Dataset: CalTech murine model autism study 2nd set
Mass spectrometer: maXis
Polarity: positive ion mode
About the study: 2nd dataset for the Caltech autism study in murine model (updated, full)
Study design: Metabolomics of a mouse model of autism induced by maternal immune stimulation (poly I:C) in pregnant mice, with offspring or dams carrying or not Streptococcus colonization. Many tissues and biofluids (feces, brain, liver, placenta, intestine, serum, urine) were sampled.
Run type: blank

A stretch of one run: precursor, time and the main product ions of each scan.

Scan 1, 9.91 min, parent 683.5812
353.2849[100]
354.2889[24]
515.4226[17]
515.9236[9]
516.4274[8]
368.2863[5]
368.7926[5]
359.2800[4]
359.7852[4]
355.2870[3]
516.9352[3]
517.4282[2]
360.2885[2]
523.4124[2]

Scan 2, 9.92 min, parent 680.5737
353.2850[100]
515.4253[28]
515.9266[26]
368.2919[23]
359.2821[18]
368.7899[17]
354.2883[11]
516.4302[11]
233.1400[8]
359.7831[7]
369.2950[5]
516.9298[4]
351.2753[4]
224.1371[4]
353.2112[3]
517.4297[3]
370.2919[3]
535.9420[3]
360.7890[3]
536.4373[3]
350.2748[2]
350.7964[2]
215.1325[2]
677.4257[2]

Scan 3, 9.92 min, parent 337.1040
337.1034[100]
335.2669[11]
319.2866[8]
224.2040[7]
322.2502[7]
97.0999[7]
133.0903[7]
171.0996[7]
108.0597[7]
151.0961[7]
239.1755[7]
263.1972[7]
130.0854[7]
307.8973[6]
242.2853[6]
291.0237[6]
294.9627[6]
157.0677[6]
263.2341[6]
305.1844[5]
330.8826[5]
301.1922[4]
315.0561[4]
318.1138[4]
274.9061[4]
318.2188[4]
321.3076[3]

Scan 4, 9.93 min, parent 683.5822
353.2846[100]
354.2886[22]
515.9274[17]
515.4249[16]
368.2896[10]
355.2866[7]
359.2840[7]
516.4254[7]
359.7820[4]
368.7839[3]

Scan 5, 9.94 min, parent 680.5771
353.2845[100]
515.4277[25]
368.2900[20]
354.2862[18]
515.9284[17]
368.7885[10]
359.2867[8]
516.4244[7]
369.2926[7]
350.2859[6]
359.7814[6]
360.2784[4]
394.3116[4]
251.1526[4]
359.1742[3]
535.9473[3]
678.4415[3]
524.4369[3]
212.1464[3]
345.1569[3]
221.1458[2]
233.1389[2]
377.2858[2]
379.8059[2]
515.9772[2]
224.1371[2]

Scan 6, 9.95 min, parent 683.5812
353.2850[100]
354.2896[21]
515.4274[17]
515.9264[14]
516.4287[7]
368.2875[6]
359.2853[4]
355.2884[3]
368.7909[3]
360.2852[2]
517.4221[2]
516.9257[2]
536.4498[2]

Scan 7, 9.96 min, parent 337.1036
337.1028[100]
319.2937[13]
321.1265[9]
335.2659[8]
113.1338[7]
197.0473[7]
209.1888[7]
297.2231[7]
259.9595[6]
315.1590[6]
280.1341[6]
331.2162[6]
163.1453[5]
279.2230[5]
323.2210[5]
133.0624[5]
204.9362[5]
321.3009[5]
332.2629[5]
186.9997[4]
247.2461[4]
298.2119[4]
150.0139[4]
298.8625[4]
334.8674[4]
207.1369[4]
335.1324[3]
310.8478[3]
314.8604[3]

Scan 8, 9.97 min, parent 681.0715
353.2846[100]
515.9279[19]
354.2879[17]
515.4258[14]
368.2841[9]
516.4283[8]
368.7894[8]
359.2837[7]
359.7785[5]
212.1440[3]
369.2929[3]

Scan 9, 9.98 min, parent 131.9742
111.0213[100]
120.0245[87]
131.9767[87]
86.0961[76]
97.0092[61]
118.9689[52]
106.0121[46]
88.9987[44]
109.0175[39]
118.0203[39]
108.8874[35]
122.9692[28]
121.9671[25]
109.9622[21]

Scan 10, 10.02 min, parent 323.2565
293.2155[100]
83.0103[97]
321.2235[89]
132.9418[86]
123.0380[81]
279.2108[81]
140.0667[78]
137.0567[69]
165.1547[69]
283.1998[67]
107.0475[64]
135.1076[64]
308.0250[64]
243.8819[61]
321.2664[61]
94.0394[58]
227.2051[58]
307.2431[58]
95.0468[56]
239.2444[56]
283.3162[47]
180.8704[44]
265.2433[44]
283.2659[44]

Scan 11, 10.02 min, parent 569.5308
569.5334[100]
313.2900[2]
317.2492[2]
551.5213[1]
539.5110[1]
331.3063[1]
135.0784[1]
270.8765[1]
75.0261[1]
311.2953[1]
240.2447[1]
543.1730[1]
283.0139[1]
567.4235[1]
76.0742[1]
428.9835[1]
411.9445[1]
288.9057[1]
496.2625[1]
97.0991[1]
131.0939[1]
425.9917[1]
127.0482[1]
161.1347[1]
295.2861[1]
487.3244[1]
536.9977[1]
546.1594[1]
108.0355[1]
117.1045[1]
318.2561[1]
329.8916[1]
373.2187[1]
378.2875[1]
107.0893[1]
204.1834[1]

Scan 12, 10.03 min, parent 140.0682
140.0667[100]
113.9642[9]
130.9759[5]

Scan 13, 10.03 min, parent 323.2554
323.2540[100]
123.0471[19]
321.2384[17]
307.1352[14]
213.1980[13]
191.0634[11]
79.0128[10]
126.0645[9]
84.9588[9]
261.8830[8]
161.0606[7]
281.0646[7]
308.0342[7]
264.8737[7]
80.0215[6]
184.8867[6]
210.8940[6]
221.1935[6]
279.0321[6]
297.8556[6]
321.1886[6]
213.9670[6]
267.2605[6]
303.2639[6]
290.0179[5]
118.9211[5]
241.2404[5]
192.8905[5]
278.0255[5]
167.1008[4]
227.9884[4]

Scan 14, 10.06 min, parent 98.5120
87.0036[100]
96.0086[40]
88.0219[24]

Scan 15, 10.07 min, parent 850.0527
808.0020[100]
850.0529[61]
515.4296[32]
515.9307[23]
359.7858[17]
809.0087[12]
368.2871[12]
516.9283[11]
675.9816[10]
87.0462[10]
810.0199[9]
368.7924[8]
516.4314[8]
359.2815[7]
846.5932[7]
360.2831[6]
536.9451[6]
292.0984[6]
350.7851[6]
629.3004[5]
405.2755[5]
516.1185[5]
192.1933[4]
478.3562[4]
515.3181[4]
846.6598[4]
847.5327[4]
233.1379[3]
351.0150[3]
368.3358[3]
515.8646[3]
426.2672[3]
605.5951[3]
807.7590[3]
369.2924[3]
515.7564[3]

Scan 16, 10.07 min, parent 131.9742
88.0046[100]
111.0225[100]
131.9764[75]
86.0986[56]
112.0182[51]
113.9651[25]
121.0261[25]
97.0094[22]
98.0076[22]
106.0135[21]
115.9631[15]
110.0179[11]

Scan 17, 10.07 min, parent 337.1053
337.1071[100]
335.2165[13]
267.8586[13]
221.1516[12]
249.1877[12]
335.2407[11]
283.0310[11]
291.0073[11]
315.1288[11]
297.0347[10]
331.2170[10]
210.9303[10]
113.1311[8]
318.1771[7]
292.9985[6]
322.0781[6]
207.0064[5]
327.2381[5]
335.2794[5]

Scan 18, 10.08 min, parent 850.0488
808.0017[100]
515.9281[37]
516.4207[32]
850.0510[30]
515.4225[22]
368.2864[22]
359.2859[20]
368.7863[16]
809.0077[13]
360.2871[12]
245.9373[10]
807.8983[9]
359.7809[9]
675.9849[8]
517.4292[7]
369.2805[7]
543.9529[6]
350.7811[6]
515.8718[6]
523.9604[6]
451.9568[6]
563.9800[5]
299.9343[5]
516.9174[5]
517.9199[5]
369.7923[5]
212.1451[5]
655.9633[5]
524.4183[5]
350.1612[4]
431.9565[4]
535.9491[4]
350.2946[4]
361.3618[4]
113.0267[4]
221.1535[4]

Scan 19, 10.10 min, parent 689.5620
523.4166[100]
524.4143[75]
524.9044[45]
354.2866[41]
355.2877[39]
523.9142[38]
522.9137[35]
353.2861[29]
331.3020[27]
525.4072[26]
526.4084[22]
356.2853[20]
525.9241[17]
391.3176[16]
367.2805[15]
403.2400[15]
545.9251[13]
95.0157[13]
366.7672[12]
117.0759[12]
171.0327[12]
298.2153[12]
388.2460[12]
547.4247[12]
546.9216[11]
628.3920[11]
167.0355[10]
313.2974[10]
143.0218[10]
281.0115[10]
389.7985[10]
544.9117[10]
356.7063[10]
393.1793[10]
145.1044[9]
203.0183[9]

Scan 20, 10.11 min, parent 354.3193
354.3191[100]
331.3039[71]
332.3088[19]
313.2928[18]
131.0888[11]
117.0729[10]
349.3151[9]
95.0148[5]
314.2952[5]
333.3070[4]
75.0263[4]
77.0059[3]
135.0829[3]
147.0830[3]
101.0418[2]
149.0997[2]
79.0198[2]
127.0952[2]
113.0231[2]
350.3096[2]
149.0846[2]
331.2153[2]
93.0384[2]
147.0616[2]
85.0990[2]
351.3021[2]
296.2838[2]

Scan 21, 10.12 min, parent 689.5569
524.4115[100]
523.4110[84]
523.9166[67]
524.9094[63]
525.4129[37]
331.3065[33]
353.2886[31]
522.9141[28]
354.2807[18]
181.0523[17]
355.2947[16]
545.9323[15]
525.9103[14]
391.3045[13]
332.3086[13]
367.7778[13]
269.0025[13]
522.6872[13]
356.2697[11]
232.9985[11]
544.9079[11]
526.3862[11]
313.2956[10]
545.4374[10]
392.3022[10]
686.5046[9]
252.9941[9]
264.9554[9]
270.9942[9]
229.0116[9]
496.1356[9]
524.8410[9]
551.2455[9]
152.9490[8]
528.0900[8]
208.0083[8]

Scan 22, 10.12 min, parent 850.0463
807.9985[100]
515.9267[42]
850.0510[41]
368.2852[32]
516.4244[29]
515.4292[21]
368.7857[19]
359.2804[17]
359.7868[17]
808.9982[14]
360.2795[13]
516.9296[11]
350.2843[10]
369.2834[10]
675.9722[8]
370.2756[6]
517.4011[6]
524.4142[5]
807.8389[5]
431.9518[4]
515.2803[4]
348.9733[4]
537.4341[4]
538.9296[4]
516.1824[4]
299.0705[4]
364.0241[4]
784.4942[4]
350.4126[4]
360.9253[4]
175.9871[4]
378.2522[4]
622.3489[4]
227.1137[4]
299.9258[4]
377.2675[4]

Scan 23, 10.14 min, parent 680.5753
353.2853[100]
515.4236[28]
515.9256[18]
368.2873[15]
354.2889[15]
368.7898[10]
516.4224[8]
359.2821[5]
516.9263[5]
369.2896[4]
359.7841[4]
360.2889[3]
350.2887[2]
350.7787[2]
597.9547[2]
221.1541[2]

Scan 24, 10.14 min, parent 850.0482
808.0024[100]
850.0436[31]
515.9305[30]
515.4263[28]
516.4272[24]
368.2869[20]
359.2829[20]
808.9986[12]
368.7951[11]
675.9755[9]
359.7772[9]
516.9310[9]
517.4255[8]
516.4861[7]
523.9132[6]
524.9149[6]
369.2862[6]
523.4106[5]
347.8929[5]
807.8712[5]
256.9651[4]
331.3055[4]
498.1467[4]
242.1476[4]
223.1398[4]
229.1529[4]
208.9341[4]
332.1571[4]
375.2791[4]
515.2010[4]
675.8622[4]
369.7946[3]
392.8036[3]
443.2019[3]
731.8328[3]
824.0290[3]

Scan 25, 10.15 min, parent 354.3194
354.3186[100]
331.3028[73]
332.3051[18]
313.2933[12]
117.0724[11]
77.0052[10]
131.0896[10]
349.3113[9]
333.3052[7]
95.0156[7]
75.0259[6]
93.0364[5]
135.0839[4]
350.3243[3]
113.0756[3]
145.1060[2]
107.0527[2]
314.2989[2]
127.0950[2]
147.0842[2]
149.0978[2]
315.2971[2]
99.0624[2]
311.2772[2]
97.0996[2]
331.2274[2]
351.3168[2]
125.1317[2]
79.0206[2]

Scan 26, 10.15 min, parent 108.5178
106.0161[100]
96.0086[85]
85.0089[65]
86.0053[33]

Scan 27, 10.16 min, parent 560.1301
560.1339[100]
374.1023[14]
226.0452[12]
259.1693[11]
225.0443[11]
165.9872[10]
146.0462[10]
514.8837[10]
515.0425[10]
137.0245[9]
225.0601[9]
209.0237[9]
397.2545[9]
401.3246[9]
510.0070[9]
246.9619[8]
227.0331[8]
231.0829[8]
288.0087[8]
414.2655[8]
479.3110[8]
519.0276[8]
199.0916[8]
215.1452[8]
373.2375[8]
231.1579[7]
329.0942[7]
557.2299[7]
375.0767[7]
231.9359[7]
302.2556[6]
304.9815[6]
357.0629[6]
516.1851[6]
219.1002[6]
263.1366[6]

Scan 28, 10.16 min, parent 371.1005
368.2916[100]
369.2850[79]
355.0744[55]
359.2805[50]
368.7861[45]
285.0085[30]
221.1559[24]
357.0723[24]
242.1426[23]
350.2817[22]
371.0979[21]
359.7813[19]
211.1177[18]
356.0771[18]
331.3155[17]
138.9570[16]
352.3658[16]
313.7634[16]
352.6613[15]
95.0856[15]
91.0642[14]
365.7555[14]
169.0344[14]
251.1589[14]
360.2740[14]
363.0731[13]
368.2418[13]
359.7448[12]
165.0915[12]
243.1496[11]
145.1004[11]
331.2925[11]
333.1371[11]
181.1474[10]
217.1228[10]
295.0645[10]

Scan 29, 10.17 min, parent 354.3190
354.3194[100]
331.3028[76]
332.3082[16]
349.3114[14]
117.0738[11]
313.2914[11]
77.0057[9]
131.0895[8]
95.0158[6]
75.0264[5]
350.3159[4]
147.0860[4]
93.0363[4]
135.0848[3]
314.2973[3]
79.0192[3]
149.0996[3]
145.1071[2]
333.3038[2]
121.0688[2]
113.0798[2]
295.2797[2]
139.0821[2]
83.0870[2]
161.0998[2]

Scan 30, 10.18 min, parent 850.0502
808.0009[100]
850.0618[26]
368.2859[25]
359.2854[20]
368.7908[19]
515.9269[15]
516.4291[15]
515.4259[14]
809.0073[13]
359.7904[9]
516.9169[7]
675.9787[7]
369.2913[7]
360.2794[7]
536.4481[7]
807.8544[6]
242.1400[5]
245.9343[5]
350.7798[5]
360.7815[5]
351.7731[4]
223.0965[4]
563.9742[4]
643.5923[4]
411.9459[4]
469.9590[4]
369.2491[3]
309.9823[3]
535.9440[3]
524.4393[3]
333.3120[3]
338.8087[3]
756.6594[3]
319.9348[3]
331.2987[3]
328.9674[3]

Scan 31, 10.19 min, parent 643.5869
643.5870[100]
641.4368[71]
171.0140[63]
641.9376[45]
391.3069[34]
392.3118[18]
153.0033[16]
137.0085[12]
121.0129[10]
155.0172[9]
154.0036[7]
407.3039[4]
172.0151[4]
393.3043[3]
173.0163[3]
641.5690[3]
139.0236[3]
175.1324[3]
389.2788[2]
189.0244[2]
343.2632[2]
574.1526[2]
413.0446[2]
515.4180[2]
555.1844[2]
619.5173[2]
625.5724[2]
617.5242[2]
641.7848[2]
156.0189[2]
118.9966[2]
119.0882[2]
122.0221[2]
283.2389[2]
270.9172[1]

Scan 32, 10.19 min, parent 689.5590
524.4106[100]
523.4109[80]
525.4081[61]
523.9141[54]
524.9175[43]
355.2897[38]
356.2894[37]
313.2915[33]
331.3067[26]
354.2905[25]
367.2734[19]
226.9497[17]
403.2312[15]
522.4101[15]
545.4255[15]
266.9976[14]
366.7645[14]
353.2922[13]
153.0073[12]
525.9116[11]
332.3148[11]
525.1252[11]
210.9262[10]
331.2520[10]
217.0518[10]
244.9635[10]
514.4061[10]
314.2834[10]
195.0663[9]
522.8804[9]
241.9454[8]
526.9219[8]
82.9443[8]
376.7730[8]
407.3456[8]
524.9935[8]

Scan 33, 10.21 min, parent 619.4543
175.1338[100]
117.0925[66]
540.0031[46]
233.1711[38]
477.9857[33]
393.9690[25]
247.9315[24]
291.2155[21]
331.9524[21]
413.9860[21]
267.9462[20]
475.9909[19]
204.1551[18]
204.9812[18]
291.7137[17]
351.9544[15]
617.4869[14]
332.9387[13]
349.2625[13]
269.9338[12]
289.9500[12]
175.8410[12]
432.2486[12]
285.8640[11]
529.7966[11]
232.9212[11]
244.9267[11]
455.9910[11]
245.9346[10]
411.9865[10]
268.9125[9]
234.1726[9]
309.9470[9]
352.9395[9]
323.2514[9]
373.9548[9]

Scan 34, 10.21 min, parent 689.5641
523.4105[100]
524.4094[89]
523.9092[54]
524.9181[52]
525.4125[47]
355.2848[44]
354.2877[39]
331.2990[22]
332.3119[20]
522.9171[16]
356.2895[14]
526.4104[13]
686.6354[13]
333.3004[12]
85.1014[10]
266.9966[10]
522.4050[10]
226.9533[10]
525.3775[10]
256.9884[9]
525.9158[9]
117.0768[9]
353.2844[9]
349.3084[9]
302.8026[9]
284.2372[8]
526.9001[8]
543.9230[8]
253.1323[8]
535.4448[8]
115.9630[7]
367.9821[7]
197.0049[7]
264.9823[7]
393.2999[7]
403.2474[7]

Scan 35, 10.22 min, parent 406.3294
406.3281[100]
360.3323[13]
183.0304[6]
397.2781[6]
339.2220[5]
171.0133[4]
233.1606[4]
310.0379[4]
387.3063[4]
388.2815[3]
171.0677[3]
365.1696[3]
404.2854[3]
241.0271[3]
361.8207[3]
386.3642[3]
299.1311[3]
368.2711[3]
382.2237[3]
401.1408[2]
389.3062[2]

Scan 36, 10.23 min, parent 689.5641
523.4089[100]
524.9152[88]
331.3061[66]
524.4120[62]
525.4086[61]
523.9139[58]
522.9081[44]
355.2874[41]
525.9116[38]
354.2920[35]
353.2874[29]
356.2902[27]
332.3046[17]
366.7874[16]
367.2698[14]
267.0027[13]
378.2703[12]
256.9987[11]
526.4078[11]
379.2837[11]
198.9954[10]
313.2932[10]
486.7592[9]
544.4321[9]
397.2823[9]
171.0473[9]
211.1057[9]
543.9394[9]
143.0028[9]
242.9478[9]
353.6696[9]
376.7740[9]
686.8898[9]
77.0055[8]
406.3470[8]
507.2689[8]

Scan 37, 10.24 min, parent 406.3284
406.3279[100]
360.3265[13]
256.1086[4]
387.2600[4]
115.9648[4]
386.3180[4]
382.8073[3]
396.4495[3]
113.1304[3]
236.1320[3]
259.1539[3]
404.3125[3]
333.0640[3]
168.1096[3]
219.0709[3]
137.0492[3]
304.8207[3]
385.3044[3]
393.2360[3]
400.1586[3]
198.9330[2]
223.0717[2]
339.2240[2]
361.3287[2]
359.2494[2]
360.2968[2]
398.9270[2]
283.7782[2]
265.2503[2]
339.1864[2]
265.8667[1]
384.2068[1]

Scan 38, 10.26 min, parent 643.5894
643.5883[100]
641.4359[38]
171.0139[36]
391.3063[30]
641.9369[22]
155.0202[13]
153.0036[13]
137.0088[12]
392.3040[11]
121.0110[4]
139.0235[4]
172.0133[3]
156.0204[3]
407.2998[3]
393.3035[3]
173.0125[2]
389.2914[2]
138.0060[2]
176.1418[2]
157.0070[2]
174.0097[2]
631.9535[1]
373.2830[1]
641.5737[1]
610.3126[1]
503.2942[1]
154.0084[1]
537.6686[1]
225.0975[1]
408.2961[1]
465.2343[1]
345.7755[1]
577.0659[1]
582.9677[1]
630.9608[1]
640.0588[1]

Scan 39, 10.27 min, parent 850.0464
808.0024[100]
515.4246[24]
515.9266[24]
850.0515[24]
368.2922[18]
359.2798[16]
516.4290[15]
368.7915[15]
359.7863[13]
516.9215[11]
809.0087[11]
369.2834[8]
289.9475[6]
351.2790[6]
523.9014[6]
524.4088[5]
675.9747[5]
221.1546[5]
846.6214[5]
519.2709[4]
241.1297[4]
516.2308[4]
292.1219[4]
676.9833[4]
140.9930[4]
176.0370[4]
808.9379[4]
153.9818[3]
185.1263[3]
251.1528[3]
359.1689[3]
524.9342[3]
197.0851[3]
206.9915[3]
331.2935[3]
426.2769[3]

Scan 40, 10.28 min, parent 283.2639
225.2218[100]
101.0602[77]
277.9118[32]
127.1502[27]
87.0464[22]
190.0376[22]
85.0994[21]
279.9001[21]
237.9350[20]
231.8986[19]
115.0744[18]
121.1054[17]
142.1700[17]
167.0060[17]
125.1363[17]
205.1910[17]
251.0562[17]
163.1153[16]
226.8945[16]
233.9133[16]
135.1143[15]
210.9014[15]
217.0806[15]
261.8917[14]
205.1629[14]
233.8940[14]
121.0871[13]
242.2923[13]
247.2511[12]
266.2593[12]
153.1255[12]
256.9056[12]
95.0836[11]
190.8724[11]
223.2081[11]
240.1957[11]
